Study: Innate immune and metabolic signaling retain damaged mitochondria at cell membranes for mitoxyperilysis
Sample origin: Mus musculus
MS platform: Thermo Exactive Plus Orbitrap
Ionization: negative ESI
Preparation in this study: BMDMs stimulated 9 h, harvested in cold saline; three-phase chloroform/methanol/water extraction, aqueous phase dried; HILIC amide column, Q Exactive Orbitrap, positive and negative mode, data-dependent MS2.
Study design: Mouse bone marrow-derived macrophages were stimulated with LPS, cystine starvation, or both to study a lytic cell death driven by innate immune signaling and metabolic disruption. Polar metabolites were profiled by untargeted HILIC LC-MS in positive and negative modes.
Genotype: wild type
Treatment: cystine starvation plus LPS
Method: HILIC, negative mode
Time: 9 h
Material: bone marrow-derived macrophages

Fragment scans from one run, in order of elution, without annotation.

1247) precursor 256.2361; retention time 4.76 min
  256.236 <100>

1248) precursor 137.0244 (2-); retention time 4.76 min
  79.957 <8>
  93.034 <100>
  137.024 <81>

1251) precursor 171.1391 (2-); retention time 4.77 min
  51.155 <1>
  53.013 <2>
  54.673 <2>
  62.357 <1>
  64.108 <2>
  66.651 <1>
  69.325 <1>
  69.397 <1>
  70.167 <1>
  70.971 <2>
  72.132 <2>
  75.605 <2>
  78.144 <2>
  79.957 <13>
  119.657 <2>
  125.553 <2>
  132.467 <2>
  133.461 <2>
  169.485 <2>
  171.139 <100>
  172.661 <2>
  193.401 <2>

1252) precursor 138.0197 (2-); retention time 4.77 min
  54.779 <1>
  56.955 <1>
  59.594 <1>
  60.873 <1>
  61.295 <1>
  63.475 <1>
  77.965 <3>
  91.633 <1>
  94.038 <11>
  108.022 <8>
  108.318 <1>
  116.001 <1>
  117.832 <1>
  118.251 <1>
  136.510 <1>
  138.020 <100>

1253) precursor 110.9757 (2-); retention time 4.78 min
  51.811 <1>
  55.469 <1>
  57.234 <1>
  62.031 <1>
  64.673 <1>
  65.072 <1>
  71.078 <1>
  74.964 <1>
  79.283 <1>
  79.957 <9>
  80.965 <1>
  95.935 <1>
  95.952 <3>
  99.549 <1>
  101.364 <1>
  110.976 <100>

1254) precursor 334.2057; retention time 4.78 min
  65.968 <1>
  79.957 <1>
  88.017 <1>
  95.030 <1>
  106.981 <1>
  113.011 <1>
  124.008 <2>
  170.035 <1>
  184.932 <1>
  334.206 <100>

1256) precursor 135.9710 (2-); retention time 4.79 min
  80.965 <6>
  105.960 <2>
  109.942 <2>
  135.971 <100>

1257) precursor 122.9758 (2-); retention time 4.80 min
  64.970 <1>
  79.957 <52>
  94.981 <50>
  122.976 <100>

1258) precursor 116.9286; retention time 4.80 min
  73.029 <1>
  99.926 <10>
  116.929 <100>

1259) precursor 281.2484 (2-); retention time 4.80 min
  65.957 <1>
  86.937 <1>
  92.855 <1>
  123.750 <1>
  138.201 <1>
  149.396 <1>
  252.670 <1>
  281.249 <100>
  294.262 <1>

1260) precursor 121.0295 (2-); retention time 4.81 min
  93.034 <1>
  121.030 <100>

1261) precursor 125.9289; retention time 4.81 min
  51.944 <1>
  108.934 <2>
  112.094 <1>
  125.929 <100>

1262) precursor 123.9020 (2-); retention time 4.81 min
  51.591 <1>
  51.640 <1>
  53.245 <1>
  60.033 <1>
  67.826 <1>
  71.564 <1>
  72.429 <1>
  72.494 <1>
  79.957 <1>
  107.448 <1>
  121.523 <1>
  123.902 <100>
  126.623 <1>
  133.009 <1>

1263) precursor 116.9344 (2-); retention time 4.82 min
  99.926 <39>
  116.935 <100>

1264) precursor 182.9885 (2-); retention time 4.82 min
  53.761 <7>
  60.033 <9>
  68.363 <8>
  68.995 <17>
  75.226 <9>
  80.965 <21>
  81.882 <9>
  86.593 <8>
  90.389 <8>
  90.500 <9>
  91.633 <11>
  95.542 <9>
  96.960 <20>
  107.564 <9>
  112.986 <100>
  150.940 <9>
  180.496 <11>
  199.604 <12>

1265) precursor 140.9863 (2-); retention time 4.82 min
  50.179 <2>
  59.013 <3>
  62.594 <2>
  62.908 <2>
  68.782 <2>
  70.520 <2>
  73.571 <2>
  79.957 <2>
  82.316 <2>
  85.604 <2>
  88.468 <2>
  90.180 <2>
  96.960 <23>
  111.151 <2>
  111.173 <2>
  118.372 <2>
  122.976 <10>
  128.417 <2>
  140.986 <100>

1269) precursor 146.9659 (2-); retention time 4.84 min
  61.988 <100>
  74.964 <4>
  146.966 <2>

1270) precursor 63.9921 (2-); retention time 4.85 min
  63.962 <1>
  63.992 <100>

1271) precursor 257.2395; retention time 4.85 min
  57.910 <1>
  59.055 <1>
  66.017 <1>
  176.228 <1>
  199.108 <1>
  216.990 <1>
  217.093 <1>
  221.078 <1>
  250.181 <1>
  257.239 <100>

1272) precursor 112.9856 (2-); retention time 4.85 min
  68.995 <100>
  95.050 <4>
  112.986 <11>
  125.120 <2>

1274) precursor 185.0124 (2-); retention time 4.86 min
  57.773 <2>
  81.847 <2>
  82.783 <2>
  91.631 <4>
  91.634 <4>
  92.105 <3>
  92.491 <2>
  96.960 <24>
  105.316 <2>
  107.476 <3>
  124.483 <3>
  127.524 <3>
  132.671 <3>
  144.477 <3>
  146.365 <3>
  147.948 <3>
  151.236 <3>
  161.403 <3>
  163.936 <3>
  165.729 <3>
  185.013 <100>
  190.169 <3>
  191.901 <3>

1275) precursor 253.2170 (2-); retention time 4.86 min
  60.147 <1>
  61.625 <1>
  63.614 <1>
  63.738 <2>
  66.897 <1>
  72.252 <1>
  76.185 <1>
  86.968 <1>
  91.894 <1>
  93.416 <1>
  103.998 <2>
  120.680 <1>
  121.124 <2>
  154.564 <2>
  161.690 <2>
  178.286 <2>
  196.137 <2>
  226.385 <2>
  231.179 <2>
  253.217 <100>

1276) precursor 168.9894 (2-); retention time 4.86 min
  59.209 <5>
  65.185 <5>
  69.359 <6>
  69.550 <6>
  76.005 <6>
  120.760 <6>
  134.865 <11>
  142.188 <6>
  168.989 <100>
  174.537 <6>

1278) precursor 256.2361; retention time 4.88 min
  256.236 <100>

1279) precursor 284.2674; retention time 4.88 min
  284.268 <100>

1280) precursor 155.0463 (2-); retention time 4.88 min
  95.050 <3>
  96.960 <1>
  111.045 <1>
  111.082 <1>
  113.061 <5>
  119.641 <1>
  123.020 <1>
  128.035 <1>
  137.061 <1>
  140.023 <10>
  155.046 <100>

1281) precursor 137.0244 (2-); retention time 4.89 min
  79.957 <9>
  93.035 <100>
  137.024 <97>

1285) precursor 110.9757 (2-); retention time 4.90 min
  53.804 <1>
  54.915 <1>
  58.275 <1>
  67.701 <1>
  71.990 <1>
  74.308 <1>
  74.964 <1>
  78.667 <1>
  78.934 <1>
  79.957 <10>
  86.890 <1>
  95.934 <1>
  95.952 <1>
  110.976 <100>
  112.944 <1>
  114.268 <1>
  124.403 <1>

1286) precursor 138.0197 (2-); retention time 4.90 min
  50.835 <1>
  52.419 <1>
  56.162 <1>
  60.314 <1>
  60.993 <1>
  64.222 <1>
  66.366 <1>
  82.237 <1>
  85.035 <1>
  85.692 <1>
  92.353 <1>
  94.038 <8>
  94.587 <1>
  95.179 <1>
  100.228 <1>
  108.022 <11>
  111.938 <3>
  122.670 <1>
  124.615 <2>
  138.020 <100>
  146.643 <1>
  147.002 <1>

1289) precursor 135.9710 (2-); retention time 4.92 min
  79.957 <1>
  80.965 <7>
  105.960 <2>
  109.942 <2>
  135.971 <100>
